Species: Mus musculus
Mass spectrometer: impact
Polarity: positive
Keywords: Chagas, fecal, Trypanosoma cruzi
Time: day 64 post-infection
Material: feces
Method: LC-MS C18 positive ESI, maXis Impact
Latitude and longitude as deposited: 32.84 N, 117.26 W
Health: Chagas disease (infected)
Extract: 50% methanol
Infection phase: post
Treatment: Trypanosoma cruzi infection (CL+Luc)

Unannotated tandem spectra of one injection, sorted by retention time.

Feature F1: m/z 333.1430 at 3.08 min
{"peakList": [[261.1340,1.000],[123.0497,0.783],[289.2089,0.363],[149.0646,0.326],[175.0804,0.249],[161.0655,0.210],[187.0816,0.188],[84.0885,0.182],[162.0629,0.157],[137.0636,0.143],[331.1497,0.142],[268.0763,0.141],[132.1084,0.133],[297.1142,0.130],[86.1027,0.116],[282.0312,0.115],[187.1480,0.107],[266.1907,0.106],[173.0639,0.105],[262.1404,0.100],[146.0646,0.100],[292.2363,0.097],[220.0096,0.087],[243.0728,0.085],[313.1313,0.081],[110.0759,0.080],[173.1321,0.079],[250.0651,0.079]]}

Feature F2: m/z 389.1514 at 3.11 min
{"peakList": [[387.1582,1.000],[343.1383,0.206],[257.0975,0.148],[301.1209,0.088],[285.1051,0.085],[267.0912,0.058],[344.1406,0.045],[325.1339,0.044],[84.0877,0.043],[86.1031,0.034],[313.1373,0.034],[369.1495,0.031],[313.0844,0.031],[116.0759,0.030]]}

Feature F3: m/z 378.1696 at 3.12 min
{"peakList": [[243.0913,1.000],[185.0968,0.354],[263.1452,0.161],[70.0729,0.146],[172.0966,0.132],[216.0812,0.124],[213.0916,0.117],[336.1931,0.108],[244.0974,0.106],[84.0875,0.089],[123.0503,0.083],[137.0660,0.081],[149.0642,0.080],[202.1128,0.080],[200.0935,0.079],[120.0878,0.074],[146.0654,0.070],[168.0715,0.069],[175.0888,0.066],[166.0938,0.065],[331.1441,0.065],[359.1349,0.063],[133.0726,0.062],[140.0784,0.060],[255.1037,0.059],[376.2079,0.056],[229.0686,0.055],[86.1042,0.054]]}

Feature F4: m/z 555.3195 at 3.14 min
{"peakList": [[555.3196,1.000],[537.3097,0.926],[100.0824,0.364],[538.3120,0.349],[421.2161,0.159],[171.1545,0.147],[155.1239,0.143],[539.3137,0.066],[439.2292,0.062],[225.0948,0.053],[271.2184,0.047],[438.2389,0.046],[422.2203,0.039],[520.2826,0.028]]}

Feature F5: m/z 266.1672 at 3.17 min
{"peakList": [[137.0653,1.000],[144.0862,0.267],[191.0751,0.208],[219.0698,0.192],[177.0581,0.171],[149.0629,0.121],[161.0639,0.112],[122.0423,0.110],[151.0818,0.102],[138.0696,0.096],[253.0912,0.087],[129.1082,0.084],[180.0188,0.080],[72.0883,0.077],[133.1085,0.070],[203.0795,0.068],[225.0941,0.068],[107.0915,0.066],[152.0214,0.065],[157.0626,0.060],[167.0755,0.059],[131.0931,0.054],[130.0733,0.054],[117.0754,0.050],[175.1206,0.049],[123.0499,0.048],[107.0558,0.048],[156.0845,0.045]]}

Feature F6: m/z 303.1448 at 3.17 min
{"peakList": [[231.1248,1.000],[303.1459,0.674],[159.0972,0.189],[132.0863,0.100],[196.1732,0.082],[232.1269,0.079],[283.1078,0.060],[84.0874,0.059],[130.0714,0.058],[162.0634,0.050],[266.0383,0.049],[135.0880,0.049],[285.1257,0.047],[170.0658,0.045],[284.0193,0.045],[120.0866,0.045],[160.0817,0.044],[164.0771,0.044],[160.0988,0.043],[123.0499,0.042],[110.0780,0.040],[119.0930,0.040],[133.1076,0.033],[144.1423,0.032],[145.1069,0.031],[173.0831,0.031],[245.1402,0.031],[146.0660,0.030]]}

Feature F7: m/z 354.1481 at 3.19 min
{"peakList": [[150.0605,1.000],[152.0759,0.850],[130.0708,0.809],[225.0913,0.410],[281.1322,0.373],[163.0917,0.372],[263.1224,0.300],[134.0655,0.298],[293.1340,0.269],[249.1044,0.252],[164.0762,0.243],[275.1199,0.229],[159.0974,0.196],[207.0834,0.184],[279.1142,0.176],[181.1020,0.171],[122.0668,0.156],[267.1154,0.156],[280.1228,0.137],[158.0896,0.123],[136.0804,0.118],[292.1505,0.108],[151.0628,0.098],[157.0814,0.079],[310.1596,0.079],[129.1092,0.078],[120.0854,0.077],[146.0658,0.074]]}

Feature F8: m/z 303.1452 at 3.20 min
{"peakList": [[231.1250,1.000],[159.0968,0.506],[303.1440,0.480],[164.0742,0.294],[132.0865,0.228],[284.0185,0.209],[144.1442,0.197],[254.0153,0.172],[238.0214,0.169],[130.0705,0.167],[144.1077,0.122],[136.0829,0.102],[105.0764,0.101],[110.0779,0.099],[232.1275,0.095],[121.0694,0.094],[170.0643,0.094],[84.0879,0.093],[238.0427,0.089],[256.0513,0.082],[144.0848,0.081],[236.0063,0.079],[131.0957,0.078],[240.1703,0.077],[285.0267,0.074],[120.0862,0.071],[285.1280,0.071],[199.0593,0.070]]}

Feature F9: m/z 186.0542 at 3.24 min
{"peakList": [[121.0711,1.000],[107.0555,0.915],[103.0606,0.377],[169.0225,0.186],[174.9895,0.185],[105.0515,0.165],[95.0567,0.160],[93.0770,0.150],[144.0849,0.144],[91.0607,0.135],[151.0135,0.133],[133.0044,0.115],[156.9806,0.103],[175.0133,0.094],[77.0466,0.093],[149.0656,0.087],[108.0611,0.085],[122.0732,0.080],[159.0138,0.052],[168.0875,0.051],[177.0267,0.050],[104.0638,0.046]]}

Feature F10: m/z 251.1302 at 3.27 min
{"peakList": [[223.0328,1.000],[241.0433,0.837],[205.0222,0.593],[209.0443,0.226],[187.0126,0.206],[177.0293,0.185],[187.0312,0.127],[151.0119,0.114],[234.9555,0.091],[215.0620,0.082],[236.0435,0.080],[133.0013,0.078],[179.0407,0.075],[224.0363,0.075],[213.0489,0.073],[211.0334,0.059],[169.0238,0.055],[195.0368,0.050],[190.0373,0.050],[242.0439,0.046],[251.1296,0.046],[172.0894,0.043],[189.0953,0.038],[191.0366,0.036],[206.0240,0.036],[145.1049,0.036],[225.0378,0.035],[93.0787,0.034]]}

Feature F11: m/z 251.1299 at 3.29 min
{"peakList": [[223.0327,1.000],[241.0425,0.658],[205.0210,0.416],[234.9576,0.257],[187.0110,0.175],[209.0452,0.143],[119.0905,0.105],[177.0280,0.102],[136.1261,0.098],[169.0219,0.094],[151.0115,0.086],[137.1118,0.082],[187.0354,0.077],[107.0908,0.075],[131.0883,0.075],[224.0352,0.075],[133.0017,0.072],[213.0486,0.069],[133.1055,0.065],[233.0738,0.060],[189.0903,0.056],[179.0442,0.055],[190.0953,0.054],[164.0733,0.052],[215.0640,0.052],[163.0467,0.052],[84.0886,0.051],[91.0622,0.050]]}

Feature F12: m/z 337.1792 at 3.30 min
{"peakList": [[178.0910,1.000],[132.0860,0.793],[138.0971,0.190],[105.0759,0.174],[179.0940,0.115],[120.0863,0.112],[196.1011,0.093],[163.0897,0.079],[164.0754,0.078],[178.1255,0.074],[149.0655,0.067],[200.0956,0.066],[146.0649,0.065],[123.0507,0.063],[136.0803,0.059],[271.1418,0.059],[129.1089,0.058],[84.0880,0.057],[133.0915,0.056],[121.0710,0.055],[162.0579,0.053],[144.1075,0.052],[207.0692,0.049],[335.2010,0.047],[150.0953,0.046],[175.1265,0.046],[289.1465,0.046],[130.0723,0.044]]}

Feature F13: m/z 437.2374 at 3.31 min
{"peakList": [[437.2377,1.000],[287.1205,0.894],[305.1306,0.792],[269.1103,0.454],[288.1214,0.130],[251.0997,0.123],[306.1345,0.122],[270.1139,0.079],[434.2790,0.075],[256.1376,0.061],[435.1758,0.052],[120.0872,0.049],[135.1254,0.046],[223.1049,0.045],[209.0453,0.043],[225.1199,0.042],[206.1167,0.041],[307.1303,0.041],[309.1182,0.039],[253.1486,0.037],[136.0825,0.037],[295.1107,0.037],[156.0842,0.036],[246.0340,0.035],[116.0765,0.035],[233.0856,0.033],[110.0766,0.033],[146.0641,0.033]]}

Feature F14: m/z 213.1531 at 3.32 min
{"peakList": [[135.1229,1.000],[93.0767,0.358],[107.0924,0.192],[79.0615,0.190],[133.1073,0.108],[91.0613,0.108],[136.1258,0.089],[105.0515,0.076],[83.0574,0.062],[97.0719,0.054],[105.0762,0.051],[149.1388,0.049],[95.0555,0.047],[81.0776,0.037],[153.1329,0.031],[77.0458,0.030]]}

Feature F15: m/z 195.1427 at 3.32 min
{"peakList": [[135.1225,1.000],[79.0619,0.219],[93.0767,0.212],[107.0925,0.176],[105.0517,0.120],[91.0609,0.112],[133.1081,0.098],[135.0503,0.084],[107.0564,0.076],[136.1247,0.067],[81.0770,0.064],[174.9911,0.062],[105.0758,0.055],[95.0557,0.054],[83.0582,0.054],[67.0632,0.031],[95.0931,0.030],[147.0705,0.030]]}

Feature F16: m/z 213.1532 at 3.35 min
{"peakList": [[135.1225,1.000],[93.0768,0.320],[107.0926,0.208],[79.0619,0.193],[133.1071,0.150],[91.0604,0.103],[105.0763,0.077],[84.9672,0.062],[136.1252,0.058],[105.0496,0.053],[97.0712,0.050],[95.0560,0.047],[83.0572,0.046],[151.1175,0.042],[153.1329,0.039],[107.0569,0.033],[95.0925,0.032],[177.1333,0.030]]}

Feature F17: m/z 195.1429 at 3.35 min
{"peakList": [[135.1227,1.000],[93.0765,0.272],[107.0914,0.197],[135.0495,0.185],[91.0609,0.174],[105.0755,0.148],[79.0606,0.140],[133.1060,0.118],[174.9883,0.098],[105.0511,0.074],[107.0561,0.068],[136.1257,0.065],[95.0571,0.049],[81.0762,0.045],[156.0706,0.042],[77.0474,0.041],[94.0813,0.038],[147.0378,0.038]]}

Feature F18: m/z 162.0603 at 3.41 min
{"peakList": [[162.0611,1.000],[116.0563,0.605],[144.0499,0.202],[89.0459,0.172],[134.0655,0.059],[120.0516,0.045],[157.0240,0.037],[117.0607,0.035],[95.0562,0.034]]}

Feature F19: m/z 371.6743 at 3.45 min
{"peakList": [[110.0778,1.000],[217.1382,0.962],[153.0710,0.559],[245.1332,0.354],[120.0871,0.292],[70.0730,0.216],[170.0974,0.169],[111.0613,0.157],[171.0277,0.143],[181.0669,0.141],[121.0496,0.140],[218.1413,0.131],[139.0560,0.130],[86.1037,0.129],[84.0508,0.115],[154.0696,0.107],[142.0379,0.098],[181.1019,0.095],[233.1683,0.092],[84.0886,0.070],[232.0800,0.068],[127.0385,0.067],[83.0680,0.062],[93.0521,0.061],[246.1355,0.056],[111.0803,0.056],[136.0456,0.056],[125.0236,0.052]]}

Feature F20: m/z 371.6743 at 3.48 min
{"peakList": [[110.0776,1.000],[217.1381,0.866],[153.0716,0.513],[120.0872,0.302],[245.1325,0.286],[70.0732,0.238],[111.0617,0.166],[142.0377,0.142],[181.0664,0.132],[121.0490,0.126],[84.0516,0.125],[171.0277,0.124],[218.1410,0.116],[170.0979,0.114],[139.0556,0.109],[181.1021,0.083],[154.0693,0.082],[83.0675,0.079],[233.1701,0.077],[127.0384,0.074],[86.1036,0.070],[232.0795,0.068],[93.0518,0.065],[111.0804,0.062],[170.0326,0.058],[215.0534,0.057],[125.0233,0.051],[246.1362,0.051]]}

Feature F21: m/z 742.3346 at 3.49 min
{"peakList": [[245.1328,1.000],[476.1980,0.831],[232.0796,0.670],[217.1382,0.610],[589.2825,0.560],[358.2159,0.551],[329.1315,0.425],[742.3333,0.352],[330.2197,0.259],[590.2841,0.243],[448.2029,0.233],[477.1994,0.208],[110.0779,0.200],[561.2873,0.179],[246.1362,0.178],[359.2217,0.162],[154.0669,0.103],[215.0517,0.078],[334.1275,0.072],[262.1594,0.070],[330.1346,0.067],[478.1999,0.066],[331.2266,0.064],[591.2847,0.063],[459.1736,0.062],[218.1419,0.061],[449.2083,0.059],[233.0824,0.047]]}

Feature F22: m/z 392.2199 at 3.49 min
{"peakList": [[319.1766,1.000],[199.1482,0.456],[98.1026,0.385],[171.1541,0.163],[320.1781,0.146],[86.1032,0.142],[120.0887,0.111],[108.0631,0.109],[235.1178,0.092],[136.0824,0.084],[235.0748,0.077],[88.0828,0.077],[146.0647,0.073],[110.0770,0.070],[166.0912,0.068],[200.1500,0.054],[99.1065,0.054],[84.0885,0.052],[136.0589,0.050],[155.1216,0.045],[142.0958,0.042],[333.1924,0.042],[243.0720,0.040],[188.0773,0.040],[86.0678,0.040],[107.0561,0.040],[193.0543,0.039],[162.0573,0.038]]}

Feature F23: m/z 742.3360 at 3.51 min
{"peakList": [[245.1325,1.000],[476.1995,0.780],[232.0800,0.667],[358.2160,0.583],[329.1295,0.507],[589.2828,0.493],[217.1386,0.480],[742.3352,0.422],[330.2198,0.302],[448.2057,0.274],[110.0778,0.265],[477.2008,0.227],[590.2823,0.226],[561.2842,0.169],[246.1378,0.163],[359.2197,0.159],[334.1284,0.127],[218.1412,0.116],[233.0840,0.104],[478.2001,0.085],[331.2232,0.081],[154.0664,0.078],[431.1794,0.074],[449.2070,0.067],[215.0530,0.062],[330.1356,0.061],[324.1190,0.061],[295.1231,0.057]]}

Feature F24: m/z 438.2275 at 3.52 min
{"peakList": [[132.0712,1.000],[245.1537,0.394],[86.0680,0.256],[86.1042,0.235],[147.0502,0.235],[204.1065,0.187],[292.2051,0.134],[120.0871,0.132],[112.0820,0.127],[133.0741,0.110],[350.1431,0.104],[225.1665,0.100],[130.0923,0.093],[297.1420,0.092],[180.1072,0.090],[315.1524,0.089],[227.1436,0.087],[142.0559,0.087],[159.0824,0.083],[251.0743,0.077],[110.0770,0.073],[275.1817,0.070],[279.1367,0.068],[201.0596,0.064],[156.0841,0.062],[116.0772,0.061],[206.1240,0.060],[246.1569,0.048]]}

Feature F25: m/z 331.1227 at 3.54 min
{"peakList": [[152.0762,1.000],[149.0658,0.955],[170.0850,0.426],[259.1185,0.311],[161.0649,0.279],[123.0500,0.246],[283.1270,0.213],[121.0703,0.106],[301.1377,0.097],[153.0789,0.088],[165.0595,0.079],[124.0809,0.074],[265.1144,0.067],[126.0602,0.066],[154.0896,0.061],[145.1073,0.060],[110.0711,0.057],[313.1068,0.057],[180.0713,0.056],[214.0668,0.055],[150.0724,0.055],[84.0883,0.055],[162.0695,0.055],[128.0773,0.054],[197.0999,0.052],[232.0761,0.051],[107.0543,0.050],[105.0743,0.048]]}

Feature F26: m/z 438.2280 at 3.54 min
{"peakList": [[201.0598,1.000],[256.0643,0.713],[323.0954,0.644],[422.1619,0.316],[132.0714,0.259],[147.0497,0.205],[298.1114,0.190],[202.0620,0.124],[204.1066,0.116],[324.1002,0.111],[292.2083,0.102],[245.1544,0.097],[130.0925,0.082],[257.0684,0.077],[423.1641,0.075],[357.1839,0.065],[291.0710,0.064],[206.1207,0.062],[297.1153,0.060],[146.1029,0.059],[86.1033,0.059],[315.1435,0.057],[394.1654,0.050],[296.1055,0.049],[277.0908,0.046],[112.0811,0.045],[86.0668,0.043],[275.1777,0.043]]}

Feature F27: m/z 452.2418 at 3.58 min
{"peakList": [[146.0870,1.000],[100.0823,0.336],[259.1696,0.210],[86.1036,0.097],[156.0714,0.092],[147.0897,0.085],[239.1793,0.070],[213.1646,0.060],[241.1605,0.046],[260.1717,0.040],[126.0975,0.039],[287.1639,0.033]]}

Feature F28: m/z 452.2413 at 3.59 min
{"peakList": [[146.0869,1.000],[100.0822,0.336],[259.1689,0.189],[147.0900,0.087],[156.0712,0.086],[86.1034,0.060],[241.1587,0.053],[213.1642,0.051],[239.1804,0.031],[260.1736,0.030]]}

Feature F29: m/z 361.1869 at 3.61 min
{"peakList": [[289.1660,1.000],[361.1859,0.739],[290.1683,0.109]]}

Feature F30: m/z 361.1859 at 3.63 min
{"peakList": [[289.1661,1.000],[361.1856,0.659],[290.1700,0.146]]}

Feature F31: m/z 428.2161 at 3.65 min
{"peakList": [[110.0772,1.000],[217.1383,0.855],[245.1325,0.585],[86.1038,0.390],[232.0788,0.282],[120.0873,0.224],[101.0778,0.167],[171.0275,0.138],[208.1127,0.132],[218.1386,0.131],[84.0516,0.119],[209.0969,0.113],[233.1724,0.111],[345.1631,0.102],[358.2153,0.099],[70.0735,0.096],[154.0655,0.094],[181.1020,0.091],[246.1328,0.081],[215.0553,0.079],[121.0481,0.073],[355.1815,0.072],[329.1332,0.071],[111.0807,0.071],[330.2199,0.068],[83.0660,0.067],[312.1064,0.065],[183.1174,0.063]]}

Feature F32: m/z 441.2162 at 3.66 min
{"peakList": [[441.2169,1.000],[147.0494,0.947],[225.0946,0.619],[204.1056,0.595],[157.1137,0.397],[285.1174,0.378],[267.1049,0.274],[201.0579,0.229],[439.1892,0.222],[292.2076,0.222],[148.0530,0.194],[226.1017,0.192],[206.1200,0.182],[98.0666,0.178],[323.0934,0.167],[439.2303,0.156],[275.1769,0.155],[115.0934,0.149],[293.2071,0.143],[256.0658,0.142],[114.1078,0.129],[283.1003,0.126],[438.2427,0.123],[229.1596,0.115],[86.1047,0.112],[84.0875,0.106],[246.1124,0.105],[97.0820,0.101]]}

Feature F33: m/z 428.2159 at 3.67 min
{"peakList": [[110.0777,1.000],[217.1382,0.876],[245.1329,0.573],[86.1037,0.509],[232.0795,0.308],[120.0868,0.289],[101.0777,0.208],[216.1271,0.149],[218.1411,0.143],[84.0520,0.137],[209.0970,0.133],[70.0736,0.120],[171.0274,0.120],[233.1684,0.100],[208.1123,0.099],[215.0520,0.097],[246.1348,0.092],[154.0671,0.081],[181.1016,0.078],[345.1631,0.077],[358.2163,0.075],[121.0488,0.066],[111.0799,0.065],[83.0683,0.065],[356.1648,0.059],[93.0512,0.057],[159.0695,0.054],[329.1303,0.052]]}

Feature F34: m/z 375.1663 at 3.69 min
{"peakList": [[303.1465,1.000],[375.1671,0.678],[263.1439,0.369],[166.0928,0.178],[86.1036,0.150],[120.0882,0.150],[304.1479,0.147],[317.1583,0.122],[135.1232,0.114],[245.1424,0.112],[143.1218,0.104],[247.0876,0.104],[264.1475,0.104],[193.1249,0.093],[373.2612,0.091],[110.0798,0.089],[107.0918,0.087],[119.0945,0.086],[216.1253,0.085],[217.1395,0.081],[188.0777,0.079],[149.0950,0.076],[84.0882,0.073],[246.1236,0.072],[121.1085,0.071],[231.0981,0.070],[116.0764,0.069],[229.1234,0.069]]}

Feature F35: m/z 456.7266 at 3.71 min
{"peakList": [[143.1237,1.000],[110.0783,0.716],[217.1377,0.687],[245.1330,0.458],[232.0788,0.330],[86.1033,0.281],[120.0874,0.258],[171.1176,0.198],[218.1426,0.125],[124.0461,0.119],[329.1297,0.115],[209.0962,0.114],[454.2556,0.106],[454.2864,0.098],[84.0884,0.097],[233.1687,0.097],[154.0661,0.094],[144.1255,0.091],[385.0634,0.089],[358.2143,0.088],[180.1073,0.085],[454.2071,0.085],[156.0845,0.083],[107.0547,0.080],[101.0779,0.076],[246.1358,0.076],[130.0913,0.075],[295.2091,0.070]]}

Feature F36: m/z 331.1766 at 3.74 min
{"peakList": [[259.1558,1.000],[331.1768,0.922],[260.1596,0.088],[123.0499,0.044],[247.0827,0.040],[149.0653,0.034]]}

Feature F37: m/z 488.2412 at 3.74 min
{"peakList": [[166.0553,1.000],[488.2408,0.256],[138.0609,0.200],[122.0663,0.127],[295.1688,0.124],[167.0582,0.118],[126.0612,0.093],[108.0507,0.083],[170.1225,0.076],[120.0866,0.044],[148.0449,0.037],[251.1419,0.031],[341.1745,0.031]]}

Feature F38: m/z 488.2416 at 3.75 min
{"peakList": [[166.0553,1.000],[488.2418,0.215],[138.0607,0.214],[122.0660,0.162],[295.1693,0.120],[167.0583,0.090],[170.1227,0.086],[108.0511,0.085],[126.0612,0.080],[120.0867,0.057],[148.0447,0.054]]}

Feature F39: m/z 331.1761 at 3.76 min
{"peakList": [[259.1556,1.000],[331.1766,0.886],[260.1597,0.082]]}

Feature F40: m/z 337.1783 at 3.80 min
{"peakList": [[164.0771,1.000],[136.0816,0.356],[182.0854,0.194],[124.0839,0.186],[145.1078,0.089],[116.0782,0.086],[131.0907,0.085],[243.0931,0.079],[121.1041,0.070],[130.0702,0.068],[146.0679,0.067],[95.0900,0.061],[119.0917,0.061],[245.0677,0.057],[165.0782,0.056],[166.0915,0.055],[159.1230,0.053],[210.0536,0.053],[152.0737,0.052],[159.0906,0.052],[123.0486,0.050],[173.1378,0.050],[107.0923,0.049],[129.0734,0.049],[276.2002,0.049],[160.0429,0.048],[120.0872,0.047],[180.1087,0.047]]}

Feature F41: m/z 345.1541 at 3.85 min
{"peakList": [[273.1348,1.000],[345.1559,0.857],[287.1490,0.150],[274.1378,0.107],[147.1223,0.101],[327.0995,0.087],[309.0902,0.069],[299.1066,0.067],[166.0906,0.063],[159.1203,0.052],[230.0455,0.047],[272.2166,0.045],[144.0885,0.044],[145.1057,0.040],[281.0943,0.040],[86.1029,0.038],[105.0774,0.037],[171.1225,0.037],[215.1264,0.037],[142.0862,0.036],[146.1193,0.036],[225.1516,0.036],[131.0905,0.036],[157.1052,0.036],[124.0806,0.035],[225.0875,0.035],[224.0609,0.034],[140.0730,0.033]]}

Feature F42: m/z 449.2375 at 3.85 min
{"peakList": [[449.2387,1.000],[377.2162,0.947],[378.2197,0.196],[146.0880,0.088],[180.1070,0.087],[308.1172,0.045],[291.1458,0.038],[303.1734,0.037],[112.0843,0.034],[379.2221,0.033],[259.1685,0.031],[120.0869,0.031],[126.0958,0.030]]}

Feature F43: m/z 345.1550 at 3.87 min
{"peakList": [[273.1344,1.000],[345.1562,0.997],[287.1510,0.145],[166.0927,0.123],[162.0618,0.078],[147.1206,0.065],[274.1401,0.063],[309.0873,0.060],[257.1083,0.060],[215.1298,0.059],[95.0939,0.059],[116.0775,0.056],[184.1027,0.055],[327.1030,0.054],[137.0656,0.054],[130.0719,0.053],[186.0826,0.053],[143.0914,0.049],[343.1729,0.049],[136.0691,0.045],[271.1493,0.044],[149.0651,0.043],[223.0816,0.042],[157.1071,0.042],[272.2192,0.041],[95.0563,0.040],[281.0917,0.039],[138.0649,0.038]]}

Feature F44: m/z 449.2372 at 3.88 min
{"peakList": [[449.2379,1.000],[377.2175,0.899],[378.2208,0.224],[146.0891,0.106],[447.2393,0.084],[308.1175,0.066],[271.1722,0.064],[180.1083,0.062],[120.0868,0.060],[100.0808,0.057],[116.0791,0.055],[136.0795,0.052],[235.1124,0.049],[427.2060,0.049],[118.0922,0.048],[126.0994,0.048],[166.0947,0.046],[446.2227,0.045],[110.0761,0.044],[323.1417,0.044],[228.1087,0.042],[207.1189,0.041],[86.1060,0.040],[130.0705,0.039],[347.1640,0.039],[319.1747,0.038],[377.0872,0.037],[242.0885,0.037]]}

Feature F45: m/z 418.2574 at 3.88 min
{"peakList": [[259.1699,1.000],[256.0530,0.646],[100.0827,0.593],[238.0440,0.570],[132.1080,0.297],[415.2689,0.249],[158.1246,0.203],[180.1084,0.170],[363.1275,0.151],[416.2732,0.144],[361.1113,0.143],[215.1414,0.139],[195.1537,0.135],[257.0580,0.134],[347.1679,0.125],[240.1621,0.121],[137.0668,0.113],[159.0970,0.113],[86.1041,0.109],[213.1638,0.108],[220.0360,0.107],[144.1083,0.103],[162.0596,0.100],[147.1219,0.099],[197.1394,0.097],[116.0766,0.096],[260.1736,0.096],[345.1145,0.094]]}

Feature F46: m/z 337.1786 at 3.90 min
{"peakList": [[164.0762,1.000],[136.0817,0.340],[182.0865,0.178],[124.0821,0.134],[165.0782,0.078],[181.1014,0.077],[323.1630,0.044]]}

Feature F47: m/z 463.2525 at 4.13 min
{"peakList": [[463.2538,1.000],[391.2333,0.887],[156.0828,0.294],[150.0641,0.238],[110.0774,0.203],[392.2384,0.194],[192.1066,0.169],[133.0378,0.116],[344.1761,0.099],[104.0596,0.069],[461.3013,0.057],[461.2559,0.053],[180.1062,0.045],[420.2947,0.041],[137.0659,0.038],[393.2431,0.038],[146.0943,0.036],[343.1659,0.034],[333.1931,0.031],[151.0676,0.029]]}

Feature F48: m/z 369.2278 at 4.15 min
{"peakList": [[369.2281,1.000],[367.2107,0.461],[367.1765,0.325],[159.1222,0.081],[147.1221,0.074],[351.2231,0.069],[93.0771,0.067],[171.1237,0.060],[135.1219,0.057],[148.1185,0.057],[137.1000,0.054],[257.1006,0.053],[81.0766,0.051],[251.1073,0.051],[137.0666,0.049],[193.1260,0.049],[157.1033,0.048],[117.0755,0.047],[130.0695,0.046],[255.1816,0.045],[125.0997,0.044],[147.0871,0.044],[150.0691,0.044],[297.1183,0.042],[243.0933,0.042]]}

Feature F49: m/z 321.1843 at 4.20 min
{"peakList": [[150.0968,1.000],[136.0815,0.745],[108.0872,0.696],[168.1071,0.675],[148.0809,0.349],[178.0917,0.289],[196.1007,0.265],[126.0970,0.242],[166.0907,0.232],[194.0869,0.202],[83.0934,0.124],[134.0666,0.117],[233.1683,0.073],[261.1636,0.073],[151.0999,0.072],[275.1814,0.070],[134.1018,0.067],[109.0909,0.059],[149.0852,0.057],[122.1028,0.054],[179.0967,0.054],[132.0886,0.052],[124.0811,0.052],[137.0853,0.049],[169.1093,0.046],[293.1871,0.040],[145.1073,0.039],[106.0742,0.038]]}

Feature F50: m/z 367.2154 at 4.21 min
{"peakList": [[367.2112,1.000],[365.1939,0.229],[161.0997,0.134],[135.1227,0.110],[281.1379,0.094],[131.0784,0.092],[107.0913,0.092],[93.0754,0.085],[157.1092,0.080],[166.0914,0.080],[211.1492,0.076],[365.2537,0.075],[229.1271,0.074],[259.0767,0.069],[156.0896,0.069],[147.1184,0.064],[293.1398,0.062],[311.0978,0.062],[185.1379,0.061],[121.1070,0.060],[285.1362,0.060],[317.1450,0.060],[133.1080,0.059],[84.0893,0.057],[183.1233,0.057],[193.1347,0.055],[347.0877,0.055],[91.0598,0.054]]}

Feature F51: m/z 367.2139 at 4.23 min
{"peakList": [[367.2116,1.000],[365.1993,0.202],[351.0994,0.096],[131.0888,0.076],[349.1751,0.069],[156.0875,0.066],[257.0963,0.060],[183.1243,0.058],[107.0926,0.057],[213.1676,0.054],[237.1441,0.053],[105.0775,0.052],[137.0639,0.050],[185.1371,0.050],[320.2333,0.050],[195.1266,0.048],[163.1181,0.048],[157.1082,0.046],[307.1133,0.046],[110.0669,0.045],[220.0523,0.045],[84.0867,0.044],[159.1226,0.044]]}
